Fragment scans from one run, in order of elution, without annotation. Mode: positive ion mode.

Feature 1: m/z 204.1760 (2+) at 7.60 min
57.034 (3), 60.082 (20), 85.029 (100), 144.102 (2), 145.050 (20)

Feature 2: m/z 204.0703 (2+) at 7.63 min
57.034 (3), 60.082 (19), 85.029 (100), 144.102 (2), 145.050 (17)

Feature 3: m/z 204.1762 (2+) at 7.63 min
57.034 (3), 60.082 (18), 85.029 (100), 144.102 (3), 145.049 (18)

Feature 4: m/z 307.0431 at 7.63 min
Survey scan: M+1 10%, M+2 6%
105.022 (4), 175.002 (22), 212.958 (25), 212.984 (17), 279.253 (4), 307.044 (100)

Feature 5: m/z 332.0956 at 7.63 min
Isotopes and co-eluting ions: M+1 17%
159.028 (100), 211.898 (18), 291.070 (100)

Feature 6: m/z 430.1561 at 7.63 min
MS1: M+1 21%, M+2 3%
102.113 (3), 119.035 (3), 124.125 (3), 136.034 (3), 137.046 (100), 162.076 (5), 183.969 (3), 211.878 (46), 211.903 (8), 269.088 (21), 283.930 (3), 353.430 (4), 415.268 (3)

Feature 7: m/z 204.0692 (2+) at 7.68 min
57.034 (3), 60.082 (20), 85.029 (100), 144.102 (3), 145.049 (19)

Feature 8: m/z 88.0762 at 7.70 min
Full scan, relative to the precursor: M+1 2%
70.066 (36), 88.076 (100)

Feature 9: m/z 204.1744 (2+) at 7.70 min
57.034 (3), 60.082 (21), 85.029 (100), 144.102 (3), 145.050 (20)

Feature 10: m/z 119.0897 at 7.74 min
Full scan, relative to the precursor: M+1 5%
58.066 (13), 59.069 (19), 59.074 (10), 60.077 (17), 119.090 (100)

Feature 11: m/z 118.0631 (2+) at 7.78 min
58.066 (100), 59.074 (82)

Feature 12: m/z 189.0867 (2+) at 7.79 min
56.050 (3), 83.061 (2), 84.045 (70), 85.029 (2), 129.066 (3), 130.050 (100), 143.081 (4), 147.075 (6), 171.076 (2), 172.060 (14)

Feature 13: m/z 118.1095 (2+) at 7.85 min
58.066 (100), 59.074 (86)

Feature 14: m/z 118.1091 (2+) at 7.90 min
58.066 (100), 59.074 (81)

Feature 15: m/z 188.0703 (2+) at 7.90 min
91.055 (13), 115.054 (10), 117.058 (5), 117.070 (2), 118.065 (41), 142.065 (4), 143.073 (12), 144.081 (18), 146.060 (100), 170.060 (6), 188.071 (51)

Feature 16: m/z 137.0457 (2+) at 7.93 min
55.030 (2), 56.549 (1), 67.030 (1), 69.815 (1), 82.041 (3), 92.025 (1), 94.041 (6), 110.035 (12), 119.035 (10), 137.046 (100), 147.474 (1)

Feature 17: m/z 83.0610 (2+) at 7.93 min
53.640 (45), 55.661 (42), 58.358 (41), 59.727 (42), 65.507 (46), 75.436 (37), 83.061 (100), 90.915 (37), 97.101 (36), 100.530 (40)

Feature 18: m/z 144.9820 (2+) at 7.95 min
51.276 (3), 62.637 (2), 62.930 (62), 81.672 (3), 121.966 (100), 144.982 (11)

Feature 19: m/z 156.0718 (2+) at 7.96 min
60.057 (100), 63.018 (56), 77.028 (5), 78.068 (5), 89.042 (2), 89.056 (2), 91.040 (8), 107.066 (20), 109.064 (89), 138.049 (61), 156.072 (16)

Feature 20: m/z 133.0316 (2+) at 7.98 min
53.039 (5), 57.034 (5), 58.996 (9), 61.011 (73), 72.003 (4), 74.991 (5), 75.027 (6), 77.006 (5), 85.011 (8), 85.029 (14), 86.097 (2), 87.027 (100), 87.100 (8), 105.001 (4), 105.037 (6), 133.032 (50)

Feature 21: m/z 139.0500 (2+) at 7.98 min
66.035 (5), 68.050 (2), 74.087 (15), 92.111 (100), 93.045 (24), 95.061 (11), 121.040 (44), 139.050 (62)

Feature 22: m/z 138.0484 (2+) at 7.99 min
57.053 (6), 60.044 (8), 61.003 (14), 63.018 (78), 69.924 (3), 75.013 (4), 76.997 (4), 78.037 (5), 79.013 (5), 83.078 (3), 88.357 (3), 89.025 (8), 89.042 (14), 91.040 (100), 91.107 (9), 91.114 (4), 94.066 (4), 97.542 (4), 99.797 (3), 100.533 (3), 108.011 (5), 109.051 (4), 138.048 (69)

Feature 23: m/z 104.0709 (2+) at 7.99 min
56.050 (40), 57.034 (2), 61.011 (100), 86.061 (6), 104.071 (3)

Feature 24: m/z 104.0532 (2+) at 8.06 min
56.050 (42), 61.011 (100), 86.061 (3)

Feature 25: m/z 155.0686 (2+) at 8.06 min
50.471 (5), 59.054 (87), 59.060 (17), 60.057 (35), 62.015 (32), 62.774 (5), 63.018 (49), 64.989 (4), 67.839 (5), 69.812 (4), 80.732 (5), 90.037 (5), 92.867 (4), 106.062 (23), 108.060 (100), 109.063 (13), 137.045 (79), 138.048 (13), 138.784 (5), 155.069 (19), 163.984 (5)

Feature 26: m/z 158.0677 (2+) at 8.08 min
50.433 (4), 54.567 (4), 60.057 (100), 63.018 (7), 65.014 (55), 78.067 (5), 93.036 (7), 97.581 (5), 107.066 (19), 109.064 (7), 111.060 (85), 140.044 (52), 158.068 (14)

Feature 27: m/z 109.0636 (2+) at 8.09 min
60.057 (54), 63.018 (100), 73.338 (3)

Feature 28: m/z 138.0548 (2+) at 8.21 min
52.987 (1), 60.044 (2), 61.003 (2), 63.018 (21), 65.039 (2), 89.025 (1), 89.043 (3), 91.040 (25), 92.050 (7), 93.058 (3), 94.066 (15), 96.045 (3), 109.050 (1), 110.060 (8), 133.842 (1), 136.357 (1), 138.055 (100)

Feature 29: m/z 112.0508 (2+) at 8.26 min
50.844 (1), 55.813 (1), 62.299 (1), 67.030 (2), 69.045 (9), 94.041 (5), 95.024 (26), 95.061 (3), 108.414 (1), 112.051 (100)

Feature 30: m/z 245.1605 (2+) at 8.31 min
57.045 (1), 68.279 (1), 70.066 (25), 71.050 (4), 71.061 (13), 72.081 (3), 74.024 (3), 88.088 (1), 95.025 (2), 96.733 (1), 106.595 (1), 112.051 (15), 112.076 (2), 113.047 (2), 113.055 (11), 114.092 (2), 115.087 (7), 115.169 (1), 116.071 (3), 133.840 (2), 139.086 (2), 145.853 (1), 157.097 (9), 158.081 (15), 158.128 (2), 172.109 (3), 174.654 (1), 175.108 (11), 196.818 (1), 199.392 (1), 203.150 (3), 214.119 (10), 214.566 (10), 226.193 (2), 245.161 (100)

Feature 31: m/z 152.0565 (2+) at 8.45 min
53.899 (1), 55.030 (3), 67.403 (1), 80.025 (1), 82.040 (1), 106.049 (1), 106.990 (1), 107.036 (2), 109.051 (2), 110.035 (11), 113.738 (1), 128.046 (3), 135.030 (12), 152.057 (100), 157.090 (1)

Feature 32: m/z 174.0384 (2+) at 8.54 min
51.292 (1), 61.517 (1), 80.809 (1), 90.118 (1), 114.055 (1), 115.076 (7), 174.039 (100)

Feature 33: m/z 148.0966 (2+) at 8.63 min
55.798 (13), 59.425 (16), 65.243 (14), 74.024 (100), 80.962 (14), 84.081 (20), 100.528 (12), 103.225 (16), 115.271 (14), 124.402 (12), 150.738 (14), 166.094 (12), 166.866 (15)

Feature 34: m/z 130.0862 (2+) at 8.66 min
56.050 (5), 84.081 (100), 130.086 (28)

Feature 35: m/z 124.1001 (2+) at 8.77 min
59.068 (22), 77.092 (100), 83.061 (5), 88.357 (2), 136.404 (2)

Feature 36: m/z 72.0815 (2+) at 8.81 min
53.039 (4), 55.055 (100), 56.050 (4), 57.058 (26), 72.082 (62)

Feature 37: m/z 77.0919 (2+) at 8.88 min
57.053 (2), 59.068 (100), 60.057 (3), 61.065 (20), 77.092 (51)

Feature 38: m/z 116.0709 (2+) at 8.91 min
70.066 (100), 116.071 (17)

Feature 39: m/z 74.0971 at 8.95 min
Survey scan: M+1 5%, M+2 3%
50.486 (1), 56.050 (2), 60.195 (1), 60.958 (1), 61.360 (1), 74.097 (100)

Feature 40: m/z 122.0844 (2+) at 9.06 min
75.076 (100), 122.085 (20)

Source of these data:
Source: Mus musculus
Acquired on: Thermo Q Exactive HF hybrid Orbitrap
Strain: C57BL/6J
Extract: 80% methanol
Material: Retina
Health: normal control
Method: HILIC; SeQuant ZIC-pHILIC (150 x 2.1mm, 5um)
Time: postnatal day 10
Treatment: vehicle (PBS)
Project: Postnatal hyperglycemia alters amino acid profile in retinas
Repository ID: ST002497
